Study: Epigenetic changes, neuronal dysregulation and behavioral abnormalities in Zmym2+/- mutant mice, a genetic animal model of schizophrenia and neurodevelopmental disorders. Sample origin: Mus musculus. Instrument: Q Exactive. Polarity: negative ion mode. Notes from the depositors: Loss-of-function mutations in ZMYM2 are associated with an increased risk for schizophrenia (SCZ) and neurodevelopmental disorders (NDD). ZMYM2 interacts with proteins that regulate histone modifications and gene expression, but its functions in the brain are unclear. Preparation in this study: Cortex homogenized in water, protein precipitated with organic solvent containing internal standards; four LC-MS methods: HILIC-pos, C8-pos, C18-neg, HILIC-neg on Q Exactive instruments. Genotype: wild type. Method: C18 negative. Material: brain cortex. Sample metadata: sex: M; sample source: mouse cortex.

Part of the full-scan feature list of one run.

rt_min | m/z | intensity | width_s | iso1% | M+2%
11.22 | 129.976 | 4.7e5 | 2 | - | -
11.22 | 291.160 | 3.1e5 | 15 | - | -
11.24 | 121.999 | 5.0e5 | 2 | - | -
11.27 | 129.976 | 4.6e5 | 2 | - | -
11.29 | 122.000 | 5.8e5 | 2 | - | -
11.29 | 129.976 | 5.0e5 | 2 | - | -
11.34 | 122.976 | 9.0e5 | 7 | - | -
11.37 | 122.976 | 9.3e5 | 4 | - | -
11.37 | 121.999 | 5.7e5 | 3 | - | -
11.37 | 271.227 | 4.5e5 | 31 | 20 | -
11.38 | 138.970 | 3.1e5 | 85 | - | -
11.39 | 271.992 | 5.0e5 | 15 | - | -
11.39 | 273.990 | 4.7e5 | 13 | 14 | -
11.39 | 156.012 | 3.7e5 | 110 | - | -
11.40 | 106.041 | 8.3e5 | 1 | - | -
11.40 | 89.024 | 6.1e5 | 29 | - | -
11.40 | 83.025 | 2.3e5 | 1 | - | -
11.41 | 121.999 | 6.0e5 | 4 | - | -
11.41 | 129.976 | 4.8e5 | 7 | - | -
11.41 | 140.986 | 3.5e5 | 5 | - | -
11.45 | 106.005 | 4.2e5 | 37 | - | -
11.47 | 520.265 | 2.9e5 | 17 | 33 | -
11.48 | 129.976 | 4.3e5 | 4 | - | -
11.48 | 140.986 | 3.5e5 | 9 | - | -
11.49 | 480.309 | 1.2e6 | 17 | - | -
11.49 | 122.976 | 8.9e5 | 5 | - | -
11.49 | 592.291 | 8.1e5 | 17 | - | -
11.49 | 609.320 | 4.7e5 | 18 | - | -
11.52 | 676.305 | 3.4e5 | 17 | 29 | -
11.53 | 481.312 | 3.4e5 | 16 | - | -
11.54 | 554.345 | 1.2e6 | 18 | - | -
11.54 | 122.976 | 9.1e5 | 4 | - | -
11.54 | 584.319 | 3.7e5 | 17 | - | -
11.54 | 530.301 | 1.2e6 | 17 | 27 | -
11.55 | 112.986 | 9.9e5 | 4 | - | -
11.56 | 612.260 | 3.2e5 | 17 | 37 | -
11.56 | 608.317 | 1.6e6 | 18 | - | -
11.56 | 532.297 | 4.0e5 | 16 | 29 | -
11.57 | 239.067 | 4.7e5 | 13 | - | -
11.57 | 625.307 | 4.1e5 | 16 | - | -
11.57 | 555.348 | 3.6e5 | 17 | 22 | -
11.57 | 622.333 | 2.4e5 | 18 | 36 | -
11.57 | 593.294 | 2.2e5 | 18 | 25 | -
11.57 | 121.999 | 5.8e5 | 5 | - | -
11.57 | 129.976 | 4.4e5 | 3 | - | -
11.58 | 122.976 | 9.4e5 | 5 | - | -
11.58 | 526.293 | 2.3e5 | 17 | - | -
11.59 | 129.976 | 4.7e5 | 3 | - | -
11.64 | 112.986 | 9.0e5 | 6 | - | -
11.64 | 121.999 | 5.9e5 | 2 | - | -
11.65 | 122.976 | 8.6e5 | 2 | - | -
11.68 | 121.999 | 5.2e5 | 2 | - | -
11.70 | 129.976 | 4.8e5 | 4 | - | -
11.73 | 122.976 | 8.9e5 | 3 | - | -
11.73 | 121.999 | 5.6e5 | 2 | - | -
11.75 | 269.212 | 5.2e5 | 53 | - | -
11.76 | 121.999 | 5.7e5 | 1 | - | -
11.81 | 121.999 | 5.9e5 | 3 | - | -
11.82 | 106.041 | 4.0e5 | 2 | - | -
11.82 | 233.154 | 5.6e5 | 16 | 18 | -
11.83 | 89.024 | 5.8e5 | 12 | - | -
11.83 | 112.986 | 8.1e5 | 2 | - | -
11.88 | 546.280 | 2.5e5 | 17 | 33 | -
11.88 | 122.976 | 8.6e5 | 3 | - | -
11.90 | 140.986 | 3.0e5 | 18 | - | -
11.91 | 437.286 | 6.1e5 | 17 | - | -
11.92 | 129.976 | 4.3e5 | 7 | - | -
11.94 | 618.307 | 2.5e5 | 17 | 35 | -
11.95 | 634.333 | 5.9e5 | 16 | 35 | -
11.95 | 580.361 | 4.7e5 | 15 | 35 | -
11.95 | 506.324 | 3.5e5 | 18 | 30 | -
11.95 | 583.335 | 1.1e6 | 17 | 28 | 7
11.95 | 834.529 | 4.8e5 | 170 | 47 | -
11.95 | 556.317 | 4.5e5 | 16 | - | -
11.96 | 121.999 | 6.7e5 | 6 | - | -
11.96 | 140.986 | 3.0e5 | 9 | - | -
11.97 | 122.976 | 9.2e5 | 6 | - | -
11.98 | 89.024 | 5.6e5 | 5 | - | -
12.00 | 122.976 | 9.2e5 | 1 | - | -
12.01 | 129.976 | 4.1e5 | 3 | - | -
12.03 | 122.976 | 8.5e5 | 4 | - | -
12.03 | 319.227 | 4.8e5 | 29 | - | -
12.03 | 129.976 | 4.4e5 | 2 | - | -
12.03 | 106.041 | 4.1e5 | 1 | - | -
12.04 | 122.000 | 6.2e5 | 2 | - | -
12.07 | 89.024 | 5.6e5 | 9 | - | -
12.07 | 129.976 | 4.5e5 | 6 | - | -
12.08 | 140.986 | 2.3e5 | 1 | - | -
12.08 | 106.041 | 2.3e5 | 2 | - | -
12.09 | 528.309 | 1.2e6 | 16 | 28 | -
12.11 | 122.976 | 8.1e5 | 2 | - | -
12.11 | 140.986 | 2.7e5 | 3 | - | -
12.11 | 122.000 | 6.4e5 | 3 | - | -
12.13 | 122.976 | 8.1e5 | 1 | - | -
12.13 | 106.005 | 4.8e5 | 37 | - | -
12.15 | 140.986 | 2.5e5 | 6 | - | -
12.16 | 122.976 | 8.5e5 | 2 | - | -
12.16 | 106.041 | 5.5e5 | 1 | - | -
12.17 | 122.000 | 6.7e5 | 3 | - | -
12.17 | 129.976 | 4.2e5 | 2 | - | -
12.19 | 106.041 | 3.1e5 | 1 | - | -
12.22 | 129.976 | 4.4e5 | 3 | - | -
12.22 | 463.302 | 3.4e5 | 17 | - | -
12.23 | 89.024 | 5.3e5 | 2 | - | -
12.23 | 106.041 | 2.9e5 | 2 | - | -
12.23 | 462.298 | 1.4e6 | 17 | - | -
12.24 | 122.976 | 7.9e5 | 2 | - | -
12.30 | 297.243 | 2.7e5 | 36 | - | -
12.30 | 117.929 | 5.8e5 | 351 | - | -
12.31 | 122.976 | 8.2e5 | 2 | 3 | -
12.31 | 140.986 | 2.4e5 | 3 | - | -
12.32 | 129.976 | 4.7e5 | 9 | - | -
12.34 | 106.005 | 4.7e5 | 3 | - | -
12.34 | 106.041 | 4.1e5 | 1 | - | -
12.35 | 122.976 | 8.3e5 | 1 | 3 | -
12.39 | 140.986 | 2.4e5 | 4 | - | -
12.40 | 122.976 | 8.1e5 | 4 | - | -
12.40 | 129.976 | 4.7e5 | 2 | - | -
12.40 | 117.019 | 3.0e5 | 5 | - | -
12.43 | 106.041 | 4.3e5 | 1 | - | -
12.43 | 140.986 | 2.5e5 | 2 | - | -
12.44 | 122.976 | 7.9e5 | 1 | - | -
12.45 | 129.976 | 4.5e5 | 3 | - | -
12.46 | 117.019 | 2.7e5 | 1 | - | -
12.46 | 140.986 | 2.4e5 | 1 | - | -
12.46 | 122.976 | 8.5e5 | 1 | - | -
12.47 | 106.005 | 4.9e5 | 2 | - | -
12.48 | 777.547 | 2.5e5 | 136 | - | -
12.49 | 117.019 | 2.8e5 | 2 | - | -
12.49 | 140.986 | 2.5e5 | 7 | - | -
12.50 | 89.024 | 5.3e5 | 9 | - | -
12.51 | 122.976 | 8.3e5 | 3 | - | -
12.52 | 106.041 | 5.7e5 | 1 | 5 | -
12.53 | 106.005 | 4.9e5 | 3 | - | -
12.53 | 151.015 | 8.4e5 | 128 | - | -
12.53 | 129.976 | 4.4e5 | 2 | - | -
12.53 | 199.170 | 2.6e5 | 14 | - | -
12.54 | 122.976 | 8.7e5 | 2 | - | -
12.54 | 114.934 | 2.7e5 | 370 | - | -
12.57 | 129.976 | 4.1e5 | 1 | - | -
12.57 | 122.976 | 8.4e5 | 1 | 3 | -
12.59 | 122.976 | 8.2e5 | 1 | - | -
12.61 | 106.041 | 3.1e5 | 4 | - | -
12.63 | 112.986 | 1.0e6 | 59 | 3 | -
12.63 | 122.976 | 9.1e5 | 4 | - | -
12.63 | 106.005 | 5.3e5 | 2 | - | -
12.63 | 140.986 | 2.3e5 | 2 | - | -
12.64 | 117.019 | 3.0e5 | 10 | - | -
12.66 | 106.005 | 4.9e5 | 1 | - | -
12.68 | 89.024 | 5.5e5 | 15 | - | -
12.68 | 140.986 | 2.4e5 | 3 | - | -
12.68 | 122.976 | 8.9e5 | 6 | - | -
12.68 | 117.929 | 6.2e5 | 25 | - | -
12.68 | 832.606 | 4.9e5 | 143 | - | -
12.68 | 129.976 | 4.7e5 | 3 | - | -
12.68 | 106.005 | 5.4e5 | 3 | - | -
12.68 | 106.041 | 5.4e5 | 2 | - | -
12.74 | 129.976 | 3.9e5 | 3 | - | -
12.74 | 106.005 | 5.3e5 | 3 | - | -
12.76 | 106.041 | 4.2e5 | 1 | - | -
12.79 | 106.041 | 6.6e5 | 1 | - | -
12.79 | 129.976 | 3.6e5 | 1 | - | -
12.80 | 106.005 | 5.6e5 | 6 | - | -
12.80 | 827.563 | 3.0e5 | 147 | - | -
12.81 | 89.024 | 6.2e5 | 5 | - | -
12.81 | 299.259 | 4.9e5 | 26 | 21 | -
12.81 | 122.976 | 8.6e5 | 3 | 3 | -
12.81 | 250.144 | 8.4e5 | 15 | 15 | -
12.85 | 122.976 | 8.6e5 | 2 | - | -
12.86 | 129.976 | 4.1e5 | 6 | - | -
12.88 | 122.976 | 9.0e5 | 2 | 3 | -
12.88 | 548.296 | 5.5e5 | 14 | 26 | -
12.88 | 565.286 | 2.3e5 | 14 | 25 | -
12.88 | 140.986 | 2.3e5 | 2 | - | -
12.90 | 117.929 | 5.8e5 | 9 | - | -
12.90 | 482.315 | 4.1e5 | 14 | 16 | -
12.90 | 112.986 | 8.7e5 | 3 | - | -
12.90 | 89.024 | 5.8e5 | 7 | - | -
12.91 | 122.976 | 9.2e5 | 5 | - | -
12.91 | 585.351 | 7.1e5 | 16 | 30 | -
12.91 | 582.376 | 4.5e5 | 15 | 32 | -
12.91 | 636.348 | 3.7e5 | 16 | 33 | 8
12.91 | 558.332 | 2.6e5 | 15 | - | -
12.92 | 106.041 | 7.6e5 | 3 | 4 | -
12.95 | 508.339 | 2.4e5 | 15 | - | -
12.96 | 106.041 | 8.2e5 | 1 | - | -
12.96 | 129.976 | 3.5e5 | 2 | - | -
12.96 | 106.005 | 5.7e5 | 6 | - | -
12.99 | 122.976 | 1.0e6 | 2 | - | -
13.00 | 276.160 | 8.6e5 | 13 | - | -
13.00 | 140.986 | 2.3e5 | 5 | - | -
13.01 | 106.041 | 1.7e6 | 1 | 4 | -
13.01 | 83.025 | 3.3e5 | 1 | - | -
13.01 | 122.976 | 8.6e5 | 1 | - | -
13.01 | 89.024 | 5.5e5 | 3 | - | -
13.03 | 106.005 | 6.2e5 | 5 | - | -
13.04 | 106.041 | 1.0e6 | 1 | - | -
13.05 | 122.976 | 9.4e5 | 2 | - | -
13.06 | 89.024 | 5.7e5 | 4 | 4 | -
13.08 | 106.004 | 5.2e5 | 1 | - | -
